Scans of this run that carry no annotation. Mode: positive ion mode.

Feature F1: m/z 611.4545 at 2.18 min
295.1950|100
313.1992|5
355.2200|10
356.0812|2
551.4338|79
553.2214|2
553.2556|7
569.4268|3
611.4482|12

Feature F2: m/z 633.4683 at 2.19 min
355.2779|3
377.1974|7
534.2849|2
573.4157|100
591.4235|3

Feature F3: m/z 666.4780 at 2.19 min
133.0831|3
239.1480|2
309.2802|26
393.3103|5
481.4081|4
621.3060|5
621.3448|2
622.3567|4
631.4434|100
649.3538|3
649.4709|6
664.3217|6
666.4764|66

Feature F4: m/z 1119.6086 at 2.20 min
59.0652|2
589.3263|100

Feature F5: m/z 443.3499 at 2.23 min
137.1315|8
141.0875|6
179.1104|6
295.1876|35
301.2203|50
323.2116|9
345.2340|9
383.1839|9
383.2254|19
383.2682|14
387.2949|9
399.1669|100
407.2977|14
425.2976|20
425.3232|15
426.3644|20

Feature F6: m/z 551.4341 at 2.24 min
119.0854|26
120.0880|14
133.0657|3
134.0681|4
135.0775|3
235.1429|4
237.1614|4
238.1720|6
295.1941|87
298.1384|3
309.1299|8
310.1244|4
400.2168|5
413.1891|4
414.1907|8
491.1590|8
491.2622|8
491.2957|6
533.2885|3
533.3711|6
534.2883|100
551.4341|59

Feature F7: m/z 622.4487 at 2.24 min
89.0584|2
111.0447|3
184.0660|3
195.1170|4
287.1476|3
309.2780|20
357.2772|2
411.3073|2
587.4135|100
605.3160|6
605.4122|3
605.4383|2
622.4482|65

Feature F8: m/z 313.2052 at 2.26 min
82.0664|4
91.0557|91
91.1035|3
149.0223|100
205.0846|42
295.1933|52
296.2243|25

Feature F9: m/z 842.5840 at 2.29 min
177.1053|4
309.2821|24
548.3149|4
553.2603|4
554.2727|12
576.3193|2
587.4232|3
782.3859|9
807.5069|4
825.5552|86
842.5842|100

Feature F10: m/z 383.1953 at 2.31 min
67.0613|3
119.0886|11
197.0793|2
262.9036|2
323.1660|4
323.2167|26
365.3524|9
383.1966|100

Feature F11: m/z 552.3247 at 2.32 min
88.1135|38
119.0795|5
298.1295|4
331.1439|24
428.9782|5
445.1219|37
455.1151|23
455.1400|50
492.2456|16
511.1768|16
511.2035|27
517.3821|54
535.2838|49
552.3213|100

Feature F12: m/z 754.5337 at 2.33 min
133.0844|3
309.2775|33
694.3375|15
694.3656|12
719.4734|6
719.4937|49
737.4984|100
754.5311|82

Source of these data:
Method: positive ion mode
Run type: pooled QC
Title: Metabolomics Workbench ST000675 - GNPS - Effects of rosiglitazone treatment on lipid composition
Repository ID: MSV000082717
